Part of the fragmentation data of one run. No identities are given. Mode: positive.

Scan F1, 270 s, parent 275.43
[56.11, 25], [72.15, 48], [84.13, 642], [86.15, 21], [86.18, 999], [116.19, 68], [132.23, 797], [144.21, 322], [156.22, 30], [173.54, 16], [183.28, 34], [198.31, 108], [212.15, 20], [212.34, 75], [257.40, 24], [258.39, 196], [275.43, 253]

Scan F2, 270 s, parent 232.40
[106.07, 9], [120.20, 14], [134.23, 98], [135.24, 21], [145.23, 14], [148.26, 25], [150.10, 4], [158.25, 137], [159.26, 14], [168.13, 4], [172.28, 277], [176.28, 19], [184.29, 20], [186.31, 324], [198.32, 16], [199.33, 32], [214.37, 366], [215.29, 16], [232.40, 999]

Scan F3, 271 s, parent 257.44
[64.92, 4], [74.04, 5], [79.93, 4], [85.11, 4], [95.18, 35], [99.19, 291], [124.04, 4], [183.90, 5], [211.39, 194], [213.88, 4], [236.18, 4], [246.23, 5], [257.41, 15], [257.44, 999]

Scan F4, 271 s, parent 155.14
[55.11, 45], [57.23, 21], [65.95, 19], [67.12, 55], [70.07, 18], [73.01, 267], [73.15, 252], [79.13, 35], [83.17, 45], [85.15, 27], [85.16, 110], [89.29, 24], [91.04, 222], [95.14, 88], [101.87, 24], [103.12, 21], [109.07, 46], [109.17, 48], [114.08, 306], [114.20, 211], [127.20, 24], [132.11, 65], [141.19, 50], [155.22, 40], [155.31, 999]

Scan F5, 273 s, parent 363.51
[144.02, 15], [149.17, 32], [173.54, 27], [173.55, 32], [175.26, 39], [189.09, 16], [229.32, 36], [235.34, 66], [251.34, 26], [251.79, 18], [257.35, 54], [271.38, 34], [281.37, 40], [303.43, 336], [304.44, 73], [316.42, 26], [331.46, 999], [332.46, 185], [343.01, 15], [353.36, 15], [363.52, 430], [363.55, 31]

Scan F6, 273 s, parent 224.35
[57.00, 47], [58.12, 132], [60.14, 67], [73.01, 82], [79.13, 162], [91.04, 50], [91.14, 116], [93.16, 540], [95.14, 51], [114.08, 764], [119.17, 50], [121.18, 232], [132.11, 401], [133.09, 18], [142.10, 229], [155.14, 98], [156.13, 59], [160.13, 427], [165.22, 365], [178.13, 35], [178.30, 54], [183.17, 86], [188.33, 16], [201.17, 41], [206.32, 107], [206.36, 25], [224.35, 999], [224.39, 69]

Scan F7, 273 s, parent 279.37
[57.13, 14], [81.03, 5], [90.88, 6], [131.03, 6], [147.24, 51], [149.17, 109], [172.09, 12], [173.22, 9], [173.54, 19], [200.91, 6], [201.25, 91], [216.13, 13], [219.27, 363], [220.28, 15], [279.37, 999], [279.45, 24], [279.49, 15], [279.51, 11]

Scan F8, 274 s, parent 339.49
[84.13, 244], [116.19, 37], [119.17, 94], [136.21, 764], [137.20, 409], [144.21, 109], [147.19, 133], [147.20, 20], [173.54, 48], [177.15, 21], [179.25, 843], [180.25, 78], [196.29, 999], [197.30, 81], [202.29, 63], [262.37, 70], [322.45, 106], [339.49, 153], [339.53, 29]

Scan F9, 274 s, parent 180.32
[57.00, 23], [57.02, 82], [57.99, 15], [93.16, 12], [98.09, 15], [99.06, 13], [110.17, 15], [114.08, 47], [117.09, 49], [120.20, 89], [133.22, 134], [134.23, 16], [138.23, 15], [152.26, 37], [162.25, 15], [162.29, 999], [173.54, 11], [180.28, 63], [180.32, 110]

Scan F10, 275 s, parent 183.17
[57.00, 142], [59.99, 56], [71.12, 158], [73.01, 258], [81.15, 88], [91.04, 102], [93.16, 73], [95.18, 170], [97.16, 89], [99.14, 524], [114.08, 999], [119.09, 394], [119.20, 56], [123.17, 44], [123.20, 249], [125.18, 135], [132.10, 675], [137.23, 120], [142.10, 105], [142.12, 96], [155.14, 116], [155.26, 62], [160.13, 251], [165.25, 150], [173.54, 147], [183.28, 319], [183.33, 691], [183.37, 90]

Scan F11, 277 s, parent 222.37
[58.12, 199], [59.13, 30], [91.14, 126], [97.07, 21], [112.08, 116], [113.08, 31], [118.16, 34], [119.17, 188], [121.21, 61], [130.11, 17], [135.18, 114], [140.10, 66], [141.10, 49], [158.13, 19], [159.13, 23], [163.20, 70], [163.24, 20], [165.24, 16], [166.25, 17], [173.54, 28], [178.30, 131], [181.30, 33], [204.30, 23], [204.34, 22], [220.05, 13], [222.33, 363], [222.37, 999], [222.41, 21]

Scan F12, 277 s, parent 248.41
[85.04, 87], [134.23, 71], [136.21, 87], [146.24, 104], [161.24, 100], [172.28, 227], [174.26, 468], [186.31, 163], [190.31, 113], [192.29, 141], [203.32, 72], [212.35, 232], [230.38, 459], [248.37, 86], [248.41, 999], [248.42, 399], [248.48, 103]

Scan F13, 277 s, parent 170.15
[55.99, 290], [65.31, 48], [70.13, 46], [87.39, 38], [89.06, 38], [100.17, 49], [110.17, 43], [111.15, 63], [115.09, 999], [125.22, 46], [129.08, 319], [129.10, 43], [129.27, 200], [138.12, 134], [142.26, 48], [147.11, 254], [147.13, 81], [150.36, 43], [152.26, 50], [156.57, 41], [170.15, 96], [170.23, 54], [170.26, 143], [170.29, 280], [170.32, 68]

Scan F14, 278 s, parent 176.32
[50.06, 6], [55.99, 7], [56.03, 6], [68.04, 7], [93.00, 9], [108.92, 7], [115.09, 11], [118.18, 10], [132.21, 25], [133.22, 144], [134.23, 15], [141.14, 9], [146.20, 44], [147.25, 29], [161.24, 75], [173.54, 18], [176.25, 33], [176.28, 999], [176.32, 928]

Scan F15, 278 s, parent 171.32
[50.31, 27], [54.89, 28], [55.11, 222], [57.13, 52], [59.78, 25], [64.96, 25], [70.04, 28], [70.13, 55], [72.00, 36], [72.12, 606], [81.46, 28], [83.17, 189], [89.16, 431], [90.03, 35], [94.34, 27], [107.19, 32], [108.06, 51], [126.09, 56], [131.10, 123], [134.44, 30], [135.21, 42], [145.82, 31], [149.12, 68], [171.27, 37], [171.32, 999]

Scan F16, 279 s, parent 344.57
[87.13, 33], [89.15, 999], [90.15, 26], [107.18, 17], [130.22, 22], [133.22, 699], [134.22, 39], [173.54, 28], [177.29, 169], [178.29, 11], [195.32, 15], [221.36, 29], [227.12, 20], [239.39, 30], [283.46, 44], [327.53, 621], [328.53, 94]

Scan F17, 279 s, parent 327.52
[77.08, 36], [87.13, 71], [89.15, 999], [90.93, 24], [95.11, 92], [95.14, 34], [99.08, 168], [133.22, 632], [153.22, 53], [173.54, 95], [175.17, 40], [177.29, 156], [198.32, 39], [215.24, 24], [224.33, 32], [228.32, 35], [233.27, 93], [239.39, 34], [242.36, 275], [251.30, 54], [283.46, 41], [327.40, 479], [327.47, 43], [327.53, 178], [327.60, 36]

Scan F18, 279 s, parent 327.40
[73.04, 17], [87.13, 51], [88.12, 20], [89.15, 999], [91.90, 21], [95.11, 31], [95.14, 29], [99.08, 155], [106.39, 21], [126.09, 17], [133.22, 638], [152.21, 42], [153.22, 33], [161.26, 33], [173.54, 86], [175.17, 35], [177.29, 167], [198.85, 27], [233.27, 102], [235.38, 29], [242.36, 96], [251.30, 32], [257.05, 20], [327.40, 417], [327.47, 95], [327.53, 173], [327.55, 33], [327.59, 41]

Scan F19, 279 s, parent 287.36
[66.63, 43], [79.13, 52], [79.88, 44], [81.15, 129], [97.10, 140], [99.18, 67], [111.15, 47], [121.22, 46], [135.15, 87], [170.81, 42], [173.55, 91], [177.24, 999], [188.50, 42], [246.32, 48], [251.93, 42], [255.07, 41], [287.37, 179], [287.42, 73], [287.46, 51], [287.48, 115]

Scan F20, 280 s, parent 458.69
[78.49, 35], [123.62, 32], [129.18, 44], [152.67, 37], [157.04, 35], [157.64, 33], [173.54, 213], [173.55, 35], [204.34, 230], [205.42, 36], [212.89, 31], [233.29, 32], [295.41, 34], [296.48, 999], [297.48, 169], [305.14, 33], [458.69, 546]

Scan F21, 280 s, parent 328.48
[69.56, 31], [87.13, 112], [89.15, 77], [99.08, 270], [99.14, 42], [100.21, 32], [123.77, 35], [124.94, 29], [128.16, 31], [133.22, 37], [162.10, 32], [173.54, 51], [173.55, 124], [198.32, 74], [224.09, 29], [224.33, 122], [227.12, 45], [242.36, 883], [243.36, 97], [268.46, 35], [283.16, 44], [310.47, 39], [328.41, 131], [328.48, 999]

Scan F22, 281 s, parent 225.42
[58.12, 115], [70.13, 209], [79.13, 173], [85.04, 316], [93.16, 353], [94.17, 331], [100.21, 161], [114.08, 358], [117.09, 333], [118.10, 835], [122.19, 159], [123.18, 144], [132.10, 174], [140.13, 181], [141.14, 223], [144.14, 111], [160.13, 124], [162.13, 362], [162.17, 243], [165.22, 113], [166.22, 290], [166.29, 192], [173.55, 195], [180.16, 114], [194.35, 245], [225.35, 999], [225.38, 704], [225.42, 724]

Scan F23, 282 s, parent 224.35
[55.74, 53], [70.13, 47], [70.93, 47], [74.25, 52], [74.34, 49], [75.41, 48], [85.04, 370], [95.14, 47], [99.06, 79], [100.07, 116], [100.15, 125], [103.07, 78], [109.21, 105], [114.08, 58], [116.12, 53], [117.09, 285], [118.10, 999], [141.14, 50], [144.10, 126], [144.14, 184], [156.29, 100], [156.95, 49], [162.13, 297], [162.17, 167], [173.54, 101], [173.55, 92], [192.39, 54], [209.13, 56]

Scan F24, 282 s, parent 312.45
[74.10, 171], [80.13, 82], [88.13, 72], [95.18, 150], [126.18, 71], [133.23, 78], [135.18, 13], [149.17, 16], [161.26, 206], [175.29, 80], [193.31, 161], [202.32, 92], [203.31, 78], [220.35, 164], [248.37, 178], [266.40, 748], [267.41, 67], [294.43, 68], [312.45, 999]

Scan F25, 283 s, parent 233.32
[57.66, 28], [59.85, 30], [69.54, 28], [83.14, 27], [91.42, 26], [108.07, 78], [131.47, 31], [138.05, 27], [139.60, 26], [140.98, 29], [152.10, 69], [153.35, 32], [154.19, 33], [154.85, 28], [165.22, 27], [172.25, 111], [173.54, 59], [176.69, 30], [215.29, 843], [233.32, 999], [233.36, 190], [233.40, 254]

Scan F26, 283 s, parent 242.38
[80.13, 77], [81.15, 25], [88.13, 110], [93.16, 47], [95.18, 174], [102.16, 24], [108.19, 26], [116.09, 25], [122.22, 999], [123.20, 30], [126.18, 36], [132.11, 77], [140.21, 23], [150.13, 41], [150.24, 120], [160.13, 41], [168.27, 40], [173.17, 15], [178.16, 50], [182.30, 780], [201.19, 16], [242.36, 23], [242.38, 530]

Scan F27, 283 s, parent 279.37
[57.13, 11], [95.14, 11], [116.13, 5], [149.17, 116], [162.03, 6], [172.09, 7], [173.54, 22], [173.88, 6], [187.86, 7], [201.25, 93], [210.81, 6], [216.19, 6], [219.27, 350], [220.28, 13], [229.32, 88], [247.35, 94], [264.07, 6], [279.37, 999], [279.41, 35], [279.45, 22], [279.51, 14]

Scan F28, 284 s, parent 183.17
[57.00, 175], [59.99, 96], [71.12, 104], [73.01, 251], [81.11, 36], [81.15, 98], [85.16, 192], [91.04, 131], [95.18, 140], [97.16, 130], [99.14, 423], [109.18, 79], [114.08, 999], [119.09, 511], [123.20, 269], [125.18, 112], [132.10, 552], [137.23, 95], [142.10, 102], [142.12, 241], [155.14, 147], [160.13, 236], [165.25, 171], [165.30, 133], [173.54, 190], [183.28, 225], [183.33, 126], [183.37, 89]

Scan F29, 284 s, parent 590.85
[83.17, 18], [85.11, 45], [91.13, 26], [94.51, 17], [97.12, 29], [111.19, 18], [127.17, 32], [145.19, 19], [157.24, 72], [163.22, 41], [173.54, 98], [173.55, 21], [173.57, 16], [175.27, 96], [176.27, 17], [213.32, 355], [214.33, 53], [231.35, 999], [232.36, 152], [249.38, 104], [339.81, 15], [379.08, 16], [393.57, 34], [433.12, 16]

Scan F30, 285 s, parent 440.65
[79.13, 11], [81.15, 18], [95.18, 17], [123.20, 136], [124.21, 16], [141.23, 76], [151.22, 119], [169.25, 73], [173.54, 35], [173.55, 18], [187.28, 144], [205.71, 10], [243.36, 999], [244.37, 104], [261.39, 167], [262.40, 24], [435.05, 12], [440.66, 17]

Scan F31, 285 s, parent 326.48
[59.11, 351], [71.16, 112], [80.13, 140], [88.13, 286], [95.14, 131], [95.18, 151], [99.08, 531], [102.86, 91], [121.18, 132], [130.93, 72], [161.26, 121], [173.54, 573], [175.17, 104], [175.29, 118], [183.28, 206], [220.35, 193], [232.92, 80], [233.27, 328], [248.37, 154], [251.30, 182], [253.19, 73], [266.40, 510], [296.33, 72], [326.48, 999], [326.57, 168]

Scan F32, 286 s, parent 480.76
[72.15, 72], [76.08, 41], [87.97, 44], [96.50, 46], [108.06, 51], [127.00, 56], [136.21, 999], [137.21, 70], [173.30, 630], [173.53, 51], [173.54, 250], [201.32, 401], [204.72, 49], [235.38, 280], [236.38, 77], [263.40, 191], [266.31, 45], [280.44, 136], [305.95, 49], [319.48, 116], [353.16, 47], [364.55, 513], [365.55, 193], [463.71, 127]

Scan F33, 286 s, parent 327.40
[60.03, 64], [60.18, 46], [71.16, 52], [73.46, 46], [77.17, 47], [89.15, 87], [95.11, 133], [95.14, 82], [99.08, 364], [128.61, 51], [133.22, 94], [140.01, 54], [152.21, 75], [153.22, 75], [161.26, 91], [173.55, 197], [175.17, 64], [189.46, 52], [197.77, 50], [233.27, 203], [251.30, 126], [281.18, 68], [301.82, 58], [313.34, 54], [327.40, 999], [327.46, 95], [327.49, 82], [327.52, 85]

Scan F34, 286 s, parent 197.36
[58.12, 48], [73.01, 108], [82.15, 67], [91.04, 36], [99.14, 31], [113.09, 86], [114.08, 109], [115.08, 54], [116.08, 57], [119.20, 32], [122.20, 50], [123.18, 41], [126.25, 39], [132.10, 39], [133.23, 34], [134.08, 24], [134.11, 42], [135.99, 25], [137.23, 28], [152.11, 24], [173.54, 72], [179.28, 69], [179.30, 30], [179.33, 528], [197.25, 29], [197.31, 62], [197.32, 195], [197.36, 999]

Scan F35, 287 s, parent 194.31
[52.48, 33], [58.12, 189], [59.11, 65], [69.11, 40], [71.01, 95], [71.03, 58], [72.21, 37], [89.06, 33], [107.16, 132], [107.19, 42], [109.07, 35], [110.07, 54], [112.08, 245], [112.10, 103], [130.11, 45], [130.15, 43], [134.23, 35], [135.18, 948], [136.22, 37], [149.21, 136], [152.00, 33], [173.55, 39], [176.32, 130], [191.48, 32], [194.27, 61], [194.31, 999], [194.35, 118]

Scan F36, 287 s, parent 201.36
[55.99, 12], [58.12, 27], [59.11, 70], [72.12, 999], [81.15, 31], [86.15, 27], [95.18, 29], [98.19, 226], [100.17, 872], [115.09, 27], [115.24, 53], [123.20, 30], [132.11, 48], [133.09, 10], [137.23, 27], [150.13, 25], [160.13, 11], [169.30, 164], [173.54, 31], [184.35, 50], [201.36, 704], [201.40, 258]

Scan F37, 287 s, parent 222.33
[55.92, 7], [58.12, 88], [59.11, 38], [91.14, 55], [103.18, 18], [112.08, 50], [118.16, 21], [119.17, 90], [122.85, 7], [135.18, 60], [137.10, 8], [140.06, 10], [140.10, 27], [141.10, 9], [150.20, 19], [158.13, 14], [163.20, 58], [163.24, 15], [165.24, 38], [173.54, 23], [176.32, 191], [178.30, 73], [181.30, 17], [204.34, 196], [206.82, 7], [222.33, 184], [222.37, 999], [222.40, 17]

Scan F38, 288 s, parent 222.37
[58.12, 101], [59.11, 72], [59.13, 21], [91.14, 66], [103.18, 23], [107.16, 18], [112.08, 59], [113.08, 12], [118.16, 27], [119.17, 108], [130.11, 27], [135.18, 81], [140.10, 14], [141.10, 13], [153.15, 11], [158.13, 21], [158.15, 11], [159.13, 16], [163.20, 51], [165.24, 43], [173.54, 27], [176.32, 193], [178.30, 91], [181.30, 16], [204.34, 206], [204.38, 17], [222.33, 186], [222.37, 999]

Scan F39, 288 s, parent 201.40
[55.99, 19], [56.11, 35], [59.11, 59], [72.12, 999], [75.13, 26], [76.88, 12], [81.15, 39], [87.13, 28], [93.11, 12], [98.19, 245], [99.91, 13], [100.17, 851], [114.08, 22], [115.24, 76], [116.09, 17], [123.20, 37], [132.10, 86], [150.13, 17], [151.23, 25], [156.13, 20], [169.30, 151], [173.54, 38], [184.35, 57], [201.36, 684], [201.40, 296]

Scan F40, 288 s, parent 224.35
[57.00, 87], [58.12, 122], [59.11, 102], [60.11, 28], [60.14, 82], [73.01, 53], [79.13, 172], [91.04, 44], [91.14, 88], [93.16, 628], [95.14, 42], [98.07, 85], [114.08, 927], [119.17, 49], [121.19, 226], [132.11, 179], [138.10, 38], [142.10, 562], [155.14, 24], [156.13, 40], [160.13, 215], [165.22, 417], [166.29, 34], [178.13, 29], [201.17, 24], [206.36, 31], [224.35, 999], [224.39, 55]

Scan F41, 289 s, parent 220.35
[54.30, 12], [55.99, 38], [78.08, 12], [102.12, 12], [115.09, 114], [129.08, 20], [129.99, 12], [134.23, 18], [135.24, 52], [138.12, 67], [151.66, 12], [162.29, 25], [173.54, 33], [176.25, 14], [177.25, 70], [178.26, 20], [179.28, 16], [185.33, 12], [202.32, 23], [205.90, 12], [207.25, 18], [208.35, 12], [220.35, 999], [220.39, 474], [220.42, 33]

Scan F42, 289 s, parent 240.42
[59.11, 999], [93.99, 57], [96.47, 54], [101.21, 69], [103.18, 389], [115.32, 54], [140.07, 47], [147.25, 222], [173.55, 99], [181.27, 76], [216.59, 55], [222.33, 71], [222.39, 149], [223.38, 61], [230.25, 56], [240.36, 94], [240.40, 155], [240.42, 106], [240.43, 62]

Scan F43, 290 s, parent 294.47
[63.03, 58], [89.43, 67], [120.20, 74], [124.16, 132], [132.14, 58], [134.62, 70], [137.20, 69], [145.39, 63], [166.25, 65], [173.54, 239], [209.90, 56], [230.18, 63], [232.40, 103], [250.40, 84], [257.86, 58], [262.39, 65], [276.43, 133], [276.47, 152], [294.46, 383], [294.47, 999], [294.50, 221], [294.51, 90]

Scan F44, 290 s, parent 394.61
[73.10, 44], [75.12, 257], [107.18, 311], [145.14, 37], [158.25, 175], [171.27, 90], [172.28, 134], [173.54, 139], [190.31, 811], [191.32, 96], [212.35, 430], [230.38, 662], [231.39, 91], [248.41, 256], [250.87, 34], [251.30, 37], [258.97, 31], [292.24, 32], [300.31, 32], [318.49, 91], [336.51, 552], [337.52, 122], [394.61, 999], [394.74, 135]

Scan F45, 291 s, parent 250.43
[54.97, 13], [59.11, 25], [70.88, 15], [105.14, 34], [124.10, 17], [162.29, 24], [164.27, 45], [173.54, 41], [174.30, 32], [175.10, 16], [175.31, 75], [176.32, 74], [183.32, 37], [204.14, 43], [204.28, 42], [204.38, 37], [227.18, 53], [232.31, 124], [232.36, 54], [232.40, 116], [250.22, 21], [250.33, 69], [250.39, 138], [250.43, 999]

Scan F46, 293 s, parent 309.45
[59.11, 98], [84.13, 313], [116.19, 32], [120.20, 999], [121.20, 47], [131.18, 61], [144.21, 168], [166.25, 753], [167.26, 29], [186.28, 80], [232.33, 27], [246.36, 73], [277.39, 36], [292.41, 97], [309.45, 125], [309.49, 27]

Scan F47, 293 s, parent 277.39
[59.11, 32], [114.12, 12], [161.08, 13], [170.10, 57], [173.54, 20], [173.55, 19], [196.80, 12], [198.28, 20], [198.98, 12], [204.14, 15], [213.31, 23], [214.13, 132], [215.33, 29], [226.30, 18], [231.34, 999], [232.16, 14], [232.35, 39], [237.17, 22], [241.34, 107], [245.37, 71], [254.13, 15], [259.36, 202], [259.40, 15], [277.39, 938], [277.43, 79], [277.48, 35]

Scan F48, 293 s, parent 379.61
[64.79, 16], [71.16, 74], [71.25, 16], [74.33, 17], [75.87, 18], [88.31, 16], [103.04, 16], [105.14, 49], [108.80, 16], [115.19, 20], [148.00, 15], [163.11, 17], [173.54, 39], [175.21, 17], [186.18, 16], [204.28, 38], [219.42, 16], [232.31, 772], [233.31, 135], [250.33, 999], [251.34, 152], [257.37, 16], [332.84, 17]

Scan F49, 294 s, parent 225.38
[79.13, 61], [85.04, 94], [93.16, 123], [94.17, 154], [95.14, 52], [96.16, 69], [100.21, 82], [114.08, 146], [117.09, 84], [118.10, 365], [122.19, 61], [132.11, 61], [140.13, 48], [141.14, 79], [142.10, 37], [160.13, 45], [162.13, 95], [162.17, 50], [165.22, 79], [166.22, 143], [173.54, 77], [179.33, 122], [184.28, 155], [185.17, 47], [207.35, 707], [225.35, 363], [225.38, 999], [225.42, 218]

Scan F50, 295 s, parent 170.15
[55.11, 12], [55.99, 41], [57.13, 43], [69.14, 31], [84.16, 337], [97.06, 31], [112.19, 999], [115.09, 116], [129.08, 66], [147.11, 21], [170.25, 44], [170.26, 41], [170.29, 167], [170.32, 11]

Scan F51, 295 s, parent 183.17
[57.00, 99], [58.12, 272], [59.99, 48], [70.13, 70], [71.12, 85], [73.01, 173], [91.04, 87], [93.16, 70], [95.18, 76], [97.16, 92], [99.14, 202], [114.08, 999], [119.09, 367], [123.17, 39], [123.20, 188], [125.18, 97], [126.25, 173], [132.10, 534], [140.28, 67], [142.10, 90], [142.12, 168], [155.14, 151], [160.13, 175], [165.25, 66], [173.54, 68], [173.55, 138], [183.28, 146], [183.37, 219]

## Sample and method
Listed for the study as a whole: Synechococcus, environmental samples
MS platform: Orbitrap ID-X
Material: algal extract
Method: Orbitrap ID-X, positive mode, MS2
Extract: PPL solid-phase extraction
Data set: DOM Interlab-LCMS 2021 - lab13
